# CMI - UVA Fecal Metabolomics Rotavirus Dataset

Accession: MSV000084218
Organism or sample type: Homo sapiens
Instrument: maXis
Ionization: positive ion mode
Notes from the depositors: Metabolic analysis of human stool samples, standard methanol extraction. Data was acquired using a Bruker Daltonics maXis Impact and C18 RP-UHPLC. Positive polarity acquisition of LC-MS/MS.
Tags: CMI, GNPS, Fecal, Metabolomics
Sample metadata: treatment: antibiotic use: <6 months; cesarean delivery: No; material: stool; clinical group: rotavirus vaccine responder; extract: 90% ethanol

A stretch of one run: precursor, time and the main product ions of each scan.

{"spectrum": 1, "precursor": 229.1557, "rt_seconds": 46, "data": [[229.1558, 71.8], [212.1335, 6.6], [209.0278, 4.8], [206.9782, 6.0], [193.0452, 4.7], [191.0638, 5.0], [171.0776, 5.1], [159.9723, 4.8], [150.0409, 5.1], [149.0594, 100.0], [142.0840, 7.5], [126.0549, 5.2], [105.0326, 30.1], [84.9593, 6.4]]}

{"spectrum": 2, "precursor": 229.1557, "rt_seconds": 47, "data": [[229.1554, 42.6], [213.1691, 6.4], [178.0594, 4.7], [159.9703, 10.6], [149.0596, 100.0], [139.0385, 4.7], [131.9754, 5.0], [114.0577, 4.3], [113.9648, 6.1], [105.0331, 49.9], [97.9685, 7.9], [85.0412, 4.3], [84.0803, 6.2], [83.0621, 4.5]]}

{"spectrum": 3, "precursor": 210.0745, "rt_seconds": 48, "data": [[210.0741, 100.0], [190.9658, 11.9], [181.0391, 6.0], [163.0266, 8.3], [162.9669, 6.8], [150.0617, 13.2], [149.0609, 99.2], [127.0763, 7.0], [115.0742, 5.4], [109.0800, 8.0], [105.0339, 38.8], [99.0035, 8.9], [85.0303, 10.2], [84.9583, 25.0]]}

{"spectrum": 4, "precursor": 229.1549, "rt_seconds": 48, "data": [[229.1555, 65.5], [219.8764, 9.5], [211.1034, 10.9], [210.0856, 10.1], [207.0220, 6.7], [203.1006, 7.0], [175.1162, 7.6], [149.0616, 100.0], [149.0354, 6.9], [142.0881, 27.6], [121.0803, 7.2], [105.0337, 42.7], [99.0455, 14.7], [77.0388, 18.4]]}

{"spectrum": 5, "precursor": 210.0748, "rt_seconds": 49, "data": [[210.0748, 52.7], [207.0296, 3.8], [190.9623, 5.9], [164.9850, 5.2], [163.0271, 11.4], [162.9691, 4.4], [155.0831, 4.8], [150.0863, 4.1], [150.0625, 5.6], [149.0598, 100.0], [146.0277, 3.8], [144.9659, 4.7], [105.0326, 43.8], [84.9585, 14.5]]}

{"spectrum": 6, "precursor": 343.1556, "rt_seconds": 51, "data": [[326.1261, 65.7], [308.1193, 23.3], [296.1968, 23.7], [281.1281, 23.7], [210.0755, 17.6], [192.0525, 20.4], [163.0779, 100.0], [161.0121, 19.6], [155.0849, 18.0], [151.0776, 31.0], [125.0700, 19.2], [115.0440, 18.4], [107.0519, 21.6], [105.0328, 86.5]]}

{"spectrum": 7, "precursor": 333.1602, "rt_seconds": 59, "data": [[317.1777, 5.4], [299.1570, 3.4], [281.1507, 11.9], [256.0659, 3.1], [200.1312, 5.4], [166.0880, 21.2], [164.1070, 5.4], [157.1368, 3.8], [151.0655, 3.3], [150.0647, 12.4], [149.0601, 100.0], [147.0777, 3.6], [120.0796, 19.3], [105.0336, 30.9]]}

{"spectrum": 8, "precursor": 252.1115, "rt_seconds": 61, "data": [[195.1099, 39.3], [195.0649, 15.3], [183.0123, 17.8], [179.0201, 24.0], [175.1154, 18.9], [139.0603, 14.6], [136.0609, 100.0], [125.0570, 14.6], [121.0848, 27.3], [120.0794, 87.6], [120.0610, 15.3], [120.0313, 15.6], [105.0385, 18.5], [99.0460, 17.8]]}

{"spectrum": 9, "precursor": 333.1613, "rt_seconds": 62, "data": [[297.1448, 2.7], [281.1504, 4.7], [279.1385, 3.4], [201.1248, 7.8], [166.0874, 14.6], [155.9782, 2.5], [150.0656, 11.8], [149.0609, 100.0], [147.0719, 2.8], [121.0844, 3.0], [120.0798, 11.9], [106.0373, 4.0], [105.0344, 15.2], [86.0970, 3.7]]}

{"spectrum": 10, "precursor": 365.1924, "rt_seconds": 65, "data": [[347.1855, 36.3], [330.1718, 15.8], [329.1736, 100.0], [329.1295, 15.5], [311.1605, 88.3], [281.1549, 27.2], [230.1412, 21.8], [203.1417, 22.5], [200.1293, 22.8], [168.0632, 49.7], [166.0810, 25.1], [164.1097, 59.9], [120.0820, 17.9], [96.0466, 22.0]]}

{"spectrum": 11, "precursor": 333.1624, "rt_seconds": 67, "data": [[297.1482, 3.6], [279.1391, 3.4], [201.1218, 3.7], [199.1435, 3.7], [172.0978, 3.0], [167.0908, 3.3], [166.0867, 11.8], [150.0627, 5.6], [149.0604, 100.0], [120.0803, 23.8], [118.0649, 2.4], [105.0330, 21.5], [103.0516, 2.7], [95.0476, 3.3]]}

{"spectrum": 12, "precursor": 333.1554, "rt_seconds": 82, "data": [[327.1775, 1.6], [315.1470, 1.7], [299.1291, 1.8], [215.1027, 2.3], [202.1249, 1.9], [201.1330, 2.9], [201.1164, 3.2], [189.0899, 1.8], [150.0631, 12.6], [149.0598, 100.0], [144.0628, 2.9], [106.0380, 2.5], [105.0325, 14.9], [87.1001, 1.5]]}

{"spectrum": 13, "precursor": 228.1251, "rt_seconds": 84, "data": [[219.8741, 13.2], [165.1061, 13.5], [164.9898, 13.2], [150.0679, 19.9], [149.0612, 100.0], [139.0854, 13.8], [137.0736, 18.0], [122.0838, 15.1], [116.0659, 12.9], [106.0354, 19.3], [105.0331, 27.7], [97.9504, 14.5], [91.0521, 13.5], [84.9602, 14.1]]}

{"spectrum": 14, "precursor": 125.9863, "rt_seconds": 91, "data": [[120.9776, 7.2], [117.9382, 7.6], [107.9548, 7.9], [106.9392, 4.0], [102.9711, 26.8], [97.0037, 4.7], [93.9523, 6.8], [93.0210, 8.5], [85.0647, 6.6], [84.9590, 100.0], [83.0676, 6.8]]}

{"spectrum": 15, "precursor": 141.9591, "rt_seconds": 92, "data": [[124.0778, 81.1], [117.9453, 25.0], [115.9821, 28.8], [113.0615, 32.6], [112.0464, 42.4], [110.9748, 32.6], [109.0293, 27.3], [99.0419, 33.3], [97.9662, 25.0], [94.0316, 40.2], [86.0584, 24.2], [84.9602, 100.0], [84.0460, 26.5], [83.0817, 25.0]]}

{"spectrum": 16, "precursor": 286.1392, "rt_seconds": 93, "data": [[284.1525, 55.1], [284.1107, 52.3], [269.1508, 54.2], [267.1507, 42.1], [223.0728, 43.0], [195.0106, 43.9], [173.9984, 44.9], [165.1006, 43.9], [141.1036, 100.0], [140.0720, 62.6], [138.0908, 42.1], [137.0763, 65.4], [121.0651, 97.2], [121.0298, 58.9]]}

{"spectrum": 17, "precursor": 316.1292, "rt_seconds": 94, "data": [[254.1027, 3.6], [224.0866, 3.6], [209.1290, 3.6], [203.0561, 3.2], [167.0141, 3.3], [150.0640, 10.5], [149.0607, 100.0], [146.9957, 4.3], [142.0633, 3.9], [121.0659, 3.9], [120.0654, 3.1], [106.0321, 3.1], [105.0340, 41.6], [83.0531, 4.8]]}

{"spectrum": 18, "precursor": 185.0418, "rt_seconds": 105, "data": [[166.9743, 15.5], [162.0103, 24.7], [161.0141, 11.7], [144.0462, 10.9], [143.9978, 28.4], [140.0754, 13.4], [130.0854, 8.8], [129.1062, 16.7], [125.9866, 45.2], [116.9744, 12.1], [113.9584, 14.2], [98.9728, 9.2], [95.9735, 9.6], [84.9602, 100.0]]}

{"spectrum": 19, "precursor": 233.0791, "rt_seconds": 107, "data": [[233.0812, 100.0], [211.0139, 17.8], [209.0258, 14.2], [190.9940, 13.9], [188.9855, 17.8], [181.9893, 15.8], [162.9695, 29.0], [162.0083, 17.8], [144.9538, 12.3], [143.9984, 20.5], [125.9847, 27.9], [100.9639, 14.8], [85.0258, 19.4], [84.9580, 62.0]]}

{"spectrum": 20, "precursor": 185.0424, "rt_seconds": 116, "data": [[179.9837, 13.1], [169.0928, 13.5], [162.0104, 13.1], [153.9563, 12.7], [153.0582, 13.5], [141.9638, 15.6], [139.9622, 12.0], [127.9771, 13.1], [125.9881, 38.5], [120.0009, 15.6], [113.9638, 33.4], [102.9693, 16.7], [88.9476, 13.1], [84.9607, 100.0]]}

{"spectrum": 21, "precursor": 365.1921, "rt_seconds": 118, "data": [[345.1603, 16.1], [330.1723, 16.1], [329.1743, 68.4], [311.1629, 37.2], [306.0244, 21.0], [282.1478, 17.5], [281.1516, 100.0], [213.1252, 27.7], [188.0704, 20.0], [170.0862, 19.3], [157.1389, 16.8], [134.0621, 17.9], [106.0368, 16.8], [96.0796, 18.2]]}

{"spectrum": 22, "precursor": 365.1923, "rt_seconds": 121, "data": [[340.0715, 21.8], [330.1754, 15.6], [329.1735, 72.8], [312.1658, 18.9], [311.1584, 56.6], [281.1494, 100.0], [267.1403, 27.5], [202.0592, 16.2], [197.1195, 15.2], [168.0682, 24.2], [153.0802, 16.2], [145.0545, 17.2], [132.1016, 18.2], [122.0633, 33.1]]}

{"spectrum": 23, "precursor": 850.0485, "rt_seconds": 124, "data": [[850.0522, 19.0], [809.0045, 17.6], [807.9988, 100.0], [675.9923, 14.7], [563.9528, 6.7], [472.9486, 6.3], [451.9547, 10.2], [319.9380, 6.1], [246.9223, 7.3], [245.9399, 8.7], [227.9287, 7.6], [212.9183, 6.7], [185.9486, 6.4], [183.9550, 9.9]]}

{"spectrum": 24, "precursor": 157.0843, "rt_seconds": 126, "data": [[157.0846, 100.0], [141.0191, 15.5], [139.0765, 11.3], [135.9453, 9.5], [134.9716, 10.2], [130.0865, 8.5], [129.9737, 16.9], [117.9391, 18.0], [114.9787, 10.6], [112.0771, 10.6], [111.9652, 10.9], [98.9867, 23.9], [84.0147, 16.9]]}

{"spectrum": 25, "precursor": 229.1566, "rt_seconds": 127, "data": [[229.1572, 35.5], [211.1254, 11.5], [211.1051, 13.1], [202.0456, 10.0], [158.0480, 8.6], [150.9852, 8.9], [150.0611, 9.1], [149.0600, 100.0], [123.0414, 9.1], [105.0348, 77.1], [100.9941, 10.3], [100.0768, 8.6], [84.0776, 9.8], [77.0360, 9.1]]}

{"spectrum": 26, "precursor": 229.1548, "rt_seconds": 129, "data": [[229.1567, 20.5], [212.0962, 8.5], [196.0979, 6.8], [157.0815, 6.2], [155.9790, 6.2], [150.0628, 12.7], [149.9375, 7.3], [149.0611, 100.0], [135.9896, 6.8], [135.1067, 9.2], [123.0371, 6.2], [119.0389, 6.9], [105.0346, 55.4], [84.9602, 19.6]]}

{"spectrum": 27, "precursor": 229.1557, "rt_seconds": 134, "data": [[229.1584, 53.5], [211.1109, 6.0], [191.0006, 7.0], [181.0017, 5.6], [150.0607, 9.7], [149.0608, 100.0], [145.0146, 5.3], [142.9680, 6.6], [142.0488, 6.3], [136.9545, 6.2], [118.9440, 5.4], [105.0338, 24.7], [102.9708, 5.4], [95.0693, 5.6]]}

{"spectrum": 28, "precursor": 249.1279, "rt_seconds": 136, "data": [[204.0189, 14.1], [202.9339, 9.7], [193.0822, 9.4], [191.0026, 12.5], [184.0942, 15.5], [161.0222, 9.4], [143.0038, 13.3], [128.0936, 9.4], [123.0914, 16.9], [104.0531, 100.0], [100.9675, 9.7], [88.9523, 10.8], [84.9595, 22.2], [84.0397, 10.2]]}

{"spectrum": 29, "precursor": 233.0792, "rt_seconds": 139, "data": [[233.0807, 100.0], [211.0055, 11.5], [208.9802, 16.1], [174.0351, 11.5], [162.9678, 45.6], [144.9580, 31.5], [134.9734, 16.7], [131.0019, 16.9], [129.0909, 12.0], [117.0595, 13.5], [113.9677, 13.3], [86.0976, 22.9], [84.9600, 37.5], [79.0558, 13.0]]}

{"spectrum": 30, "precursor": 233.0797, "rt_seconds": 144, "data": [[233.0801, 100.0], [227.9717, 6.5], [214.0191, 6.9], [200.0352, 7.0], [192.9991, 10.0], [190.9672, 8.1], [181.0311, 7.7], [174.9843, 6.0], [162.9685, 20.0], [143.9978, 8.8], [130.0851, 8.3], [129.9979, 6.5], [84.9606, 36.8], [84.0810, 5.8]]}

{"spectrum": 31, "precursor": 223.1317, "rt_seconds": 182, "data": [[223.1339, 100.0], [207.1414, 4.3], [167.1057, 6.1], [163.0821, 4.4], [161.1289, 4.2], [149.0958, 5.4], [148.0751, 5.2], [145.1011, 3.6], [138.0907, 4.6], [123.0812, 7.0], [122.0917, 3.4], [111.0788, 5.1], [99.0447, 4.9], [83.0487, 3.7]]}

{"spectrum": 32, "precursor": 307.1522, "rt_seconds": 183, "data": [[307.1528, 100.0], [305.1352, 9.0], [291.1923, 4.7], [220.1376, 3.8], [216.1770, 4.0], [174.1136, 4.5], [169.0346, 4.4], [117.0572, 5.0], [113.0641, 4.5], [107.0869, 6.7], [105.0665, 4.4], [84.0801, 5.1], [83.0476, 4.3], [79.0544, 4.6]]}

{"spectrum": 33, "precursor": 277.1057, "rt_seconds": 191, "data": [[277.1060, 100.0], [275.1765, 7.1], [260.2023, 11.3], [230.0784, 6.9], [190.1439, 6.8], [189.1497, 6.8], [175.0261, 11.4], [161.0923, 7.9], [160.0783, 10.5], [147.0865, 7.9], [135.1057, 7.2], [121.0714, 7.1], [107.0862, 7.8], [93.0699, 17.4]]}

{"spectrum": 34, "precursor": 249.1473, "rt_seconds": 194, "data": [[249.1472, 100.0], [247.0775, 12.2], [206.0797, 6.6], [167.0735, 6.2], [161.0578, 7.9], [155.1094, 7.8], [152.0421, 6.2], [137.0592, 6.2], [133.1057, 8.7], [125.1101, 6.6], [116.0624, 6.6], [101.0593, 8.4], [85.0634, 6.1], [84.0810, 7.1]]}

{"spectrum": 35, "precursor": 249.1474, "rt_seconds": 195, "data": [[249.1472, 100.0], [227.1054, 6.2], [219.1059, 6.0], [190.9018, 7.8], [190.1657, 6.1], [177.0955, 7.0], [152.0572, 7.0], [133.0659, 7.5], [125.0990, 5.5], [123.0411, 7.0], [122.0958, 6.1], [118.0666, 7.9], [93.0687, 5.8], [81.0693, 7.4]]}

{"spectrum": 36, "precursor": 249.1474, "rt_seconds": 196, "data": [[249.1482, 100.0], [214.0960, 12.7], [203.0251, 12.5], [198.1655, 11.4], [192.1444, 9.5], [191.1032, 10.4], [189.1513, 12.5], [176.1408, 10.4], [169.1207, 25.7], [167.8337, 15.1], [149.0980, 13.4], [140.0522, 11.2], [128.0653, 15.3], [87.1035, 12.1]]}

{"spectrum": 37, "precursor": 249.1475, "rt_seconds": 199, "data": [[249.1473, 100.0], [239.0453, 11.6], [236.1383, 16.0], [234.1847, 11.4], [221.0927, 12.7], [179.1522, 15.7], [148.1115, 10.9], [128.9804, 12.4], [121.0797, 12.7], [120.0500, 12.2], [119.0866, 13.4], [112.9899, 12.2], [105.0704, 11.6], [94.0685, 13.7]]}

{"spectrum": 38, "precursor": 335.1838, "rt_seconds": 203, "data": [[335.1872, 100.0], [333.2099, 14.3], [333.1708, 14.7], [279.1360, 5.0], [235.0929, 5.9], [191.1448, 4.7], [178.1236, 5.1], [178.0475, 5.6], [176.0707, 7.7], [151.1206, 6.3], [149.0613, 4.7], [130.0657, 5.1], [128.0635, 8.6], [98.9756, 5.8]]}

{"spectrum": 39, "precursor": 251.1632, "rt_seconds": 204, "data": [[251.1627, 100.0], [235.2159, 9.8], [211.0994, 7.5], [207.1516, 8.1], [204.1647, 7.7], [183.0207, 6.1], [179.1526, 5.9], [174.1335, 6.6], [146.9977, 5.9], [144.0938, 8.1], [125.0962, 6.2], [108.0826, 7.7], [99.0431, 7.4], [94.0678, 12.1]]}

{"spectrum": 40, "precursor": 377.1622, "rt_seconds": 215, "data": [[313.0971, 2.7], [295.0869, 5.7], [260.0998, 2.5], [259.1035, 3.9], [258.1028, 100.0], [215.0239, 10.9], [206.0886, 6.3], [197.0850, 7.1], [197.0134, 12.1], [191.0587, 2.8], [179.0018, 12.0], [160.9905, 12.4], [117.0002, 1.9], [105.0336, 6.3]]}

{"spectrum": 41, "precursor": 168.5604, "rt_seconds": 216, "data": [[166.0556, 14.1], [157.0530, 13.8], [149.0120, 12.9], [147.9834, 6.5], [144.0589, 9.2], [133.0170, 7.7], [131.0027, 9.3], [128.1061, 5.0], [115.0064, 13.8], [114.0431, 10.6], [106.0395, 8.7], [105.0344, 100.0], [81.0689, 5.0], [77.0387, 7.7]]}

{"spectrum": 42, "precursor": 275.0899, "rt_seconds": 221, "data": [[275.0892, 100.0], [257.1921, 4.5], [239.1635, 4.5], [232.1229, 4.8], [207.1281, 5.7], [198.0746, 4.8], [197.1340, 5.5], [187.0911, 5.0], [172.9729, 5.0], [157.0495, 5.2], [136.1010, 6.2], [109.0682, 5.3], [104.0716, 6.3], [87.0433, 4.7]]}

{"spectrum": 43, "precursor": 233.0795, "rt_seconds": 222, "data": [[233.0811, 100.0], [227.1016, 9.1], [198.1184, 6.3], [193.0569, 7.8], [193.0365, 8.2], [189.0633, 6.2], [178.1444, 6.2], [163.0356, 5.6], [157.0913, 5.9], [153.0242, 5.9], [151.9826, 6.5], [123.0358, 7.2], [121.1021, 6.3], [105.0318, 9.0]]}

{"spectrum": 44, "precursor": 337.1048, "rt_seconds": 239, "data": [[337.1077, 100.0], [335.2792, 8.3], [335.2186, 48.6], [273.0431, 5.7], [261.1999, 7.7], [249.7729, 5.7], [213.1198, 9.5], [193.1207, 9.0], [161.0934, 5.8], [139.0422, 5.9], [129.0738, 6.5], [111.0792, 9.0], [95.0873, 7.6], [79.0552, 9.6]]}

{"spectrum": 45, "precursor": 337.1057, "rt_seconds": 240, "data": [[337.1074, 53.5], [335.2826, 7.6], [335.2204, 100.0], [321.2507, 4.4], [237.1133, 4.7], [237.0732, 5.0], [222.1545, 7.8], [157.0994, 5.4], [155.0956, 9.6], [133.1019, 5.0], [119.0886, 5.2], [112.9902, 4.8], [107.0906, 5.8], [77.0046, 5.5]]}

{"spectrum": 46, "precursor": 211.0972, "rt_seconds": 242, "data": [[200.1165, 5.7], [192.1471, 5.7], [192.1157, 4.8], [176.1500, 5.2], [150.0658, 6.3], [149.0601, 100.0], [146.9945, 6.0], [134.0498, 5.2], [120.0290, 5.2], [105.0339, 57.7], [99.0801, 4.6], [99.0425, 6.0], [86.0958, 10.7], [82.9879, 9.5]]}

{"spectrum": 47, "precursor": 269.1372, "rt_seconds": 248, "data": [[269.1400, 100.0], [215.1008, 13.8], [212.1032, 11.5], [209.1168, 10.7], [209.0874, 10.7], [196.1252, 14.3], [189.1180, 10.2], [163.0658, 11.2], [156.1838, 9.9], [122.0621, 11.0], [115.0589, 11.0], [108.9181, 10.2], [107.0844, 15.6], [84.0437, 18.1]]}

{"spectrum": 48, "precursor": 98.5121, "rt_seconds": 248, "data": [[96.5349, 38.5], [96.0105, 100.0], [88.0024, 7.2], [86.5084, 27.1], [77.9984, 36.1], [76.5167, 25.9]]}

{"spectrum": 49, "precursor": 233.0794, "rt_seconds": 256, "data": [[233.0809, 100.0], [225.0909, 6.6], [193.0390, 5.5], [193.0011, 9.6], [188.1148, 7.1], [186.1258, 7.5], [179.1038, 8.2], [178.1293, 10.5], [169.9523, 3.4], [162.9997, 11.6], [146.0620, 7.8], [131.0832, 3.9], [121.1017, 8.7], [90.9459, 7.5]]}

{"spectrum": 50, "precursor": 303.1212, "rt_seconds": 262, "data": [[303.1245, 100.0], [285.0271, 11.3], [257.1646, 9.4], [195.1416, 11.5], [167.0359, 12.3], [162.0574, 8.6], [159.1190, 14.4], [151.0788, 12.7], [146.0653, 8.6], [109.0849, 12.1], [107.0495, 9.4], [93.0694, 15.0], [83.0499, 13.4], [81.0321, 15.5]]}

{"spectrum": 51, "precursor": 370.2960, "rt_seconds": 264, "data": [[370.2983, 100.0], [368.2817, 3.2], [368.2015, 3.8], [312.2298, 3.8], [311.2280, 11.2], [274.1008, 3.0], [209.1899, 3.7], [161.0965, 4.6], [145.1021, 4.1], [135.1152, 5.7], [127.1167, 3.1], [109.1012, 4.8], [85.0277, 61.4], [83.0846, 5.0]]}

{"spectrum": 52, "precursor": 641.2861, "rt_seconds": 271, "data": [[641.2830, 100.0], [638.3713, 15.1], [453.1801, 10.2], [283.0945, 9.1], [263.0830, 30.5], [245.0710, 44.2], [228.1321, 12.0], [227.1281, 43.1], [227.0621, 32.3], [217.0835, 8.0], [210.1205, 9.7], [209.0490, 24.0], [97.1027, 7.6], [81.0714, 8.2]]}

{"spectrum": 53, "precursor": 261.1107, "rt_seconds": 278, "data": [[261.1127, 100.0], [259.2088, 5.2], [259.1787, 7.4], [238.1461, 6.6], [226.7813, 6.6], [216.1183, 6.3], [193.0727, 10.4], [190.9200, 4.3], [185.1335, 5.9], [161.1432, 7.5], [157.0178, 5.2], [121.1018, 8.1], [99.0679, 5.7], [97.0992, 5.4]]}

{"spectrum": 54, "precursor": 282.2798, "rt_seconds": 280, "data": [[282.2812, 100.0], [264.2716, 10.5], [263.2411, 8.0], [263.2039, 8.4], [252.2661, 8.7], [183.0942, 7.0], [137.0974, 7.2], [113.0583, 7.6], [111.1158, 9.5], [95.0885, 15.1], [83.0834, 9.5], [82.0631, 6.9], [81.0664, 9.8], [79.0551, 8.5]]}

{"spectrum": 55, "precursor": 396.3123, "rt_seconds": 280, "data": [[396.3151, 100.0], [394.2770, 5.9], [350.9364, 6.1], [337.2574, 6.7], [337.1120, 9.0], [247.0814, 7.3], [219.1510, 6.1], [209.1177, 5.6], [176.0676, 5.7], [144.1030, 8.6], [117.0767, 8.6], [107.0500, 8.4], [85.0308, 20.0], [81.0678, 7.4]]}

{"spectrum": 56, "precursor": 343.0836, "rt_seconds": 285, "data": [[287.0249, 4.0], [285.0279, 10.9], [284.0326, 3.5], [283.0269, 22.8], [267.0173, 7.0], [265.0187, 3.7], [170.9966, 3.2], [150.9835, 4.0], [149.0600, 53.8], [132.9744, 3.3], [106.0365, 7.1], [105.0334, 100.0], [95.0479, 4.2], [77.0379, 7.5]]}

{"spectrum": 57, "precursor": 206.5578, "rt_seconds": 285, "data": [[204.0529, 6.5], [197.0132, 12.6], [195.0480, 8.0], [192.9774, 3.4], [180.0060, 4.9], [179.0008, 10.8], [160.9905, 14.6], [156.9730, 3.1], [150.1313, 3.6], [144.0947, 3.5], [132.9768, 8.0], [106.0370, 17.2], [105.0332, 100.0], [77.0350, 3.0]]}

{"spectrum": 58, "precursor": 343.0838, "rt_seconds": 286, "data": [[287.0234, 2.8], [285.0282, 11.9], [284.0264, 4.4], [283.0275, 21.8], [269.0077, 3.9], [267.0192, 5.7], [265.0072, 5.9], [239.0040, 3.0], [163.0757, 3.1], [150.0644, 4.7], [149.0602, 51.3], [106.0363, 3.5], [105.0334, 100.0], [77.0374, 6.3]]}

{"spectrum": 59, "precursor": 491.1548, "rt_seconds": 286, "data": [[475.1026, 3.0], [371.0822, 2.0], [335.0991, 10.0], [334.0979, 100.0], [267.0534, 2.2], [215.0221, 6.3], [197.0130, 7.0], [179.0028, 7.9], [160.9918, 7.0], [150.0655, 2.2], [149.0609, 19.2], [106.0394, 2.5], [105.0331, 21.1], [77.0390, 2.5]]}

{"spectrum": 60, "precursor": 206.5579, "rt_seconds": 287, "data": [[198.0309, 4.6], [197.0123, 17.8], [196.1234, 4.6], [195.0482, 5.2], [180.0122, 4.3], [179.0034, 12.8], [169.1078, 4.8], [165.9907, 4.8], [160.9939, 22.4], [151.1215, 6.0], [135.0904, 4.6], [125.0944, 4.3], [119.0041, 4.3], [105.0333, 100.0]]}

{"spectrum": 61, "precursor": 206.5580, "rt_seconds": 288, "data": [[198.0110, 10.4], [197.0103, 23.4], [187.1421, 11.0], [178.9996, 10.2], [176.1030, 11.0], [173.0487, 19.5], [160.9926, 22.8], [151.1191, 14.0], [149.0970, 12.9], [137.1097, 11.3], [108.0822, 11.0], [106.0374, 15.9], [105.0335, 100.0], [79.0511, 9.9]]}

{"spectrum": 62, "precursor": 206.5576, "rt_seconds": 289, "data": [[204.0517, 7.7], [197.0111, 8.6], [195.1171, 6.9], [178.9984, 6.6], [163.0235, 6.9], [153.0236, 7.3], [147.1212, 9.2], [137.0165, 8.4], [126.9846, 7.5], [117.0020, 13.5], [105.0339, 100.0], [95.0656, 8.8], [94.0644, 12.4], [77.0387, 6.4]]}

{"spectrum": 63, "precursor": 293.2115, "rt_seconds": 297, "data": [[293.2136, 100.0], [277.2163, 7.2], [275.2020, 9.7], [179.1076, 5.7], [177.1280, 18.1], [165.1315, 6.8], [163.1132, 5.2], [152.1187, 5.0], [151.1124, 56.7], [149.0939, 3.8], [99.0811, 13.3], [99.0452, 4.6], [95.0842, 5.6], [95.0489, 10.4]]}

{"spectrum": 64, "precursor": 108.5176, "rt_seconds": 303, "data": [[96.0090, 69.7], [87.0244, 13.5], [87.0031, 100.0], [86.0295, 51.7]]}

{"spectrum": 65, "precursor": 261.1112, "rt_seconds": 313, "data": [[261.1139, 100.0], [232.1301, 12.7], [217.1916, 14.3], [216.1157, 15.9], [208.1011, 11.7], [204.0885, 12.7], [201.1070, 14.6], [161.0137, 9.7], [157.1038, 12.0], [145.1067, 9.4], [128.0705, 11.7], [99.0808, 15.6], [97.1044, 18.2], [81.0684, 9.4]]}

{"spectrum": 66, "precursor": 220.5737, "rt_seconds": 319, "data": [[211.1257, 9.2], [209.0663, 12.6], [197.0120, 46.5], [194.9765, 8.9], [179.0009, 17.6], [178.0419, 9.2], [177.1694, 12.1], [124.0816, 9.4], [120.0785, 8.7], [116.9856, 11.0], [105.0326, 100.0], [98.0364, 11.7], [78.0397, 9.2], [77.0378, 66.1]]}

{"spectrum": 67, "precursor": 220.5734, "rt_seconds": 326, "data": [[216.0310, 5.7], [215.0232, 20.6], [197.0136, 28.8], [182.9792, 4.9], [179.0037, 25.9], [161.1003, 5.3], [160.9895, 11.0], [153.9950, 5.0], [151.0072, 4.8], [150.9823, 6.0], [117.0026, 6.5], [105.0331, 100.0], [95.0503, 7.2], [77.0382, 8.7]]}

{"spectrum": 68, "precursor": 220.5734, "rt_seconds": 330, "data": [[215.0265, 22.3], [212.9866, 6.6], [209.0638, 6.3], [197.0108, 11.8], [180.9664, 5.5], [178.9999, 20.6], [163.0747, 27.3], [160.9889, 11.4], [140.9761, 6.3], [132.9942, 5.0], [105.0332, 100.0], [95.0486, 6.2], [81.0325, 5.7], [77.0367, 11.1]]}

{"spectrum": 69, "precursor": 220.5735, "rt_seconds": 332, "data": [[218.0667, 7.1], [216.0316, 6.0], [215.0250, 24.6], [209.0171, 4.3], [200.0662, 4.4], [198.0190, 4.8], [197.0122, 25.7], [179.0017, 8.8], [163.0766, 13.2], [160.9935, 13.5], [158.9961, 4.2], [106.0360, 5.7], [105.0337, 100.0], [77.0382, 16.0]]}

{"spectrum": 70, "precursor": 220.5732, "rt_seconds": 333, "data": [[218.0711, 6.4], [215.0297, 17.3], [212.9709, 6.3], [208.1169, 6.5], [198.0176, 12.5], [197.0126, 16.5], [179.0000, 10.2], [163.0757, 12.7], [162.9834, 5.8], [160.9912, 18.0], [106.0362, 16.3], [105.0336, 100.0], [81.0327, 8.2], [77.0383, 15.1]]}

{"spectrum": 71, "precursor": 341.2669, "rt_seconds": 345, "data": [[341.2677, 100.0], [339.2100, 1.4], [279.2350, 1.8], [251.2324, 1.0], [228.0909, 1.0], [225.1748, 1.5], [163.0750, 26.4], [163.0390, 2.3], [161.0943, 1.6], [158.1266, 1.2], [141.1298, 1.0], [139.1158, 1.2], [105.0334, 15.5], [85.0992, 0.9]]}

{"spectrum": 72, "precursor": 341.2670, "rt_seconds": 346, "data": [[341.2669, 100.0], [339.2332, 2.3], [303.2475, 2.0], [195.0727, 1.5], [185.0478, 1.3], [164.0789, 4.3], [163.0745, 28.1], [161.0603, 1.6], [160.9929, 1.3], [111.0864, 1.2], [106.0339, 3.4], [105.0321, 19.0], [81.0691, 3.8], [77.0378, 3.5]]}

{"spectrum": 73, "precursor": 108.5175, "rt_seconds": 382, "data": [[106.0154, 58.2], [97.0096, 94.1], [96.0065, 40.5], [88.0055, 16.4], [87.0032, 100.0], [78.9990, 21.4], [78.0048, 14.6]]}

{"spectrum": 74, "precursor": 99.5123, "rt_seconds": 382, "data": [[98.0073, 38.3], [97.0093, 88.8], [96.0074, 16.8], [94.0273, 17.9], [89.0012, 8.4], [88.0045, 100.0], [83.9977, 16.5], [76.9319, 10.2]]}

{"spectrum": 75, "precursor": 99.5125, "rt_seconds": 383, "data": [[98.0055, 12.9], [97.0095, 100.0], [88.9984, 8.3], [88.0022, 15.0], [81.0686, 5.9], [78.9966, 9.7]]}

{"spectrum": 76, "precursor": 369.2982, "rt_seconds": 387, "data": [[369.3000, 100.0], [367.2531, 3.6], [341.1708, 5.7], [339.1671, 11.2], [321.1588, 7.7], [303.1454, 5.7], [199.0291, 3.6], [199.0000, 4.6], [189.0065, 5.9], [174.9937, 4.4], [173.0121, 3.2], [172.9900, 3.3], [132.9961, 3.2], [128.9630, 7.2]]}

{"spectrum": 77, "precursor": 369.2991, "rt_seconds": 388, "data": [[369.2985, 100.0], [341.1650, 7.8], [339.1705, 34.7], [323.1555, 4.8], [321.1588, 9.5], [305.1394, 5.7], [303.1497, 7.5], [285.1333, 4.8], [189.0082, 4.4], [174.9902, 7.5], [131.0008, 5.0], [118.9784, 4.6], [116.9714, 5.2], [83.0872, 5.4]]}

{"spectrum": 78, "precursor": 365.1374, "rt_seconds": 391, "data": [[365.1390, 100.0], [347.3233, 9.1], [339.1633, 4.1], [318.0441, 4.2], [303.2341, 9.2], [240.1461, 6.0], [154.9913, 4.4], [151.0999, 14.3], [116.9825, 3.9], [99.1155, 7.9], [98.9743, 4.4], [91.0554, 4.1], [89.0621, 4.1], [83.0828, 3.9]]}

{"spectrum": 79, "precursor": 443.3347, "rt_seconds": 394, "data": [[443.3354, 100.0], [441.3212, 9.5], [431.7921, 4.6], [427.3604, 7.2], [360.0238, 3.3], [335.2325, 3.7], [319.2246, 5.6], [291.0390, 3.4], [271.1476, 4.0], [218.0947, 3.7], [156.9839, 3.6], [118.0803, 3.7], [93.0690, 6.0], [81.0661, 3.3]]}

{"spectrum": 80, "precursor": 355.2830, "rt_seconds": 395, "data": [[355.2814, 100.0], [353.2687, 34.3], [332.3121, 4.7], [321.9558, 5.1], [277.0584, 3.5], [240.1366, 3.8], [224.1565, 3.6], [210.2352, 3.5], [191.0264, 4.7], [173.0977, 4.4], [163.1261, 4.1], [127.0567, 4.0], [125.0948, 4.6], [115.0361, 4.0]]}

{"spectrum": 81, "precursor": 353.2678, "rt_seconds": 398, "data": [[353.2687, 100.0], [351.2679, 19.9], [331.2997, 15.2], [329.1700, 14.2], [313.2903, 13.4], [311.1539, 17.0], [287.6952, 11.2], [232.1490, 11.4], [227.1307, 10.3], [203.0278, 10.5], [152.9492, 10.1], [105.0333, 14.4], [101.0169, 11.0], [79.0199, 9.9]]}

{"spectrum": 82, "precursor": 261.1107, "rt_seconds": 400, "data": [[261.1130, 100.0], [242.9022, 8.3], [240.0054, 7.0], [239.2336, 6.7], [213.8849, 6.1], [208.1129, 8.5], [180.9910, 5.7], [176.0687, 5.7], [158.1038, 6.1], [153.0360, 5.0], [133.1034, 10.9], [124.0891, 10.2], [98.9603, 8.7], [95.0865, 5.2]]}

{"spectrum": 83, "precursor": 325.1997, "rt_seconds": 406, "data": [[325.1999, 100.0], [298.0604, 7.9], [294.1763, 6.8], [273.1881, 6.6], [261.8871, 8.3], [261.1703, 7.6], [240.9687, 7.2], [221.0319, 7.6], [215.8855, 8.1], [140.9822, 8.1], [133.0949, 6.8], [122.0040, 8.7], [117.9626, 7.6], [83.0878, 6.8]]}

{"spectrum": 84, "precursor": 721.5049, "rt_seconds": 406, "data": [[721.5079, 100.0], [719.4539, 8.9], [718.4622, 3.2], [650.2319, 2.9], [409.3584, 3.2], [367.1925, 3.0], [362.7357, 3.3], [207.1712, 3.0], [190.0744, 2.8], [183.1163, 4.0], [178.1132, 3.5], [149.1133, 3.5], [133.1000, 4.0], [93.0725, 3.0]]}

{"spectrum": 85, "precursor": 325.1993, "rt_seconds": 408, "data": [[325.2026, 100.0], [323.2021, 13.6], [323.1430, 9.6], [305.1936, 9.8], [294.1972, 10.7], [294.1367, 10.3], [278.2224, 8.9], [243.8848, 14.1], [239.1297, 9.2], [205.1053, 10.7], [165.0951, 10.7], [151.1204, 9.4], [95.0858, 8.5], [95.0202, 12.8]]}

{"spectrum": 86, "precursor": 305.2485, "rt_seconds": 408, "data": [[305.2503, 100.0], [221.1561, 37.5], [195.0842, 24.9], [149.0916, 24.9], [131.0835, 47.9], [121.0984, 39.9], [120.0870, 29.1], [118.0764, 31.9], [107.0862, 40.4], [105.0725, 32.9], [97.1038, 25.3], [93.0709, 25.3], [89.0224, 31.0], [79.0480, 31.0]]}

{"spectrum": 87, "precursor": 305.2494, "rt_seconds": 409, "data": [[305.2516, 100.0], [287.2355, 25.0], [269.2008, 15.1], [223.1670, 15.1], [203.1445, 15.1], [135.1179, 16.0], [133.0980, 19.3], [121.1013, 22.0], [119.0859, 17.5], [109.0990, 17.2], [107.0870, 19.3], [95.0865, 25.6], [93.0698, 19.9], [81.0687, 17.5]]}

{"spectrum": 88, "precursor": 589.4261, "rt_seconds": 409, "data": [[589.4304, 100.0], [587.3897, 5.1], [573.4163, 3.7], [571.4233, 5.1], [411.3560, 6.5], [377.2241, 2.9], [333.2841, 3.0], [330.1217, 3.1], [307.2676, 4.5], [238.8798, 3.5], [157.1013, 3.1], [149.0952, 2.9], [109.1035, 4.1], [81.0694, 4.3]]}

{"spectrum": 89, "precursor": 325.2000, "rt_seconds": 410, "data": [[325.2009, 100.0], [323.2835, 8.2], [323.2535, 8.7], [323.1820, 8.2], [269.1859, 6.7], [235.8866, 8.9], [233.9066, 6.7], [213.1407, 7.3], [196.1060, 7.8], [196.0098, 6.4], [195.8941, 8.2], [194.8687, 7.6], [127.0779, 6.8], [97.1005, 9.3]]}

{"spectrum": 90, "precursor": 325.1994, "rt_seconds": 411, "data": [[325.2025, 100.0], [323.2470, 16.4], [307.2873, 7.9], [269.1413, 13.8], [263.8589, 8.9], [261.8982, 10.1], [260.9406, 6.5], [243.8929, 11.8], [220.8696, 10.3], [215.8906, 9.2], [141.1303, 8.2], [133.0943, 6.5], [116.9869, 7.5], [83.0755, 7.7]]}

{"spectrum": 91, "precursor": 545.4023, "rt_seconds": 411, "data": [[545.4037, 100.0], [487.2956, 11.2], [431.2361, 21.8], [395.1629, 2.9], [376.1730, 4.7], [375.1713, 14.5], [349.1744, 2.7], [320.1133, 3.7], [319.1092, 6.6], [310.1866, 2.8], [307.2535, 5.6], [264.9921, 3.6], [263.0457, 12.9], [182.1329, 3.6]]}
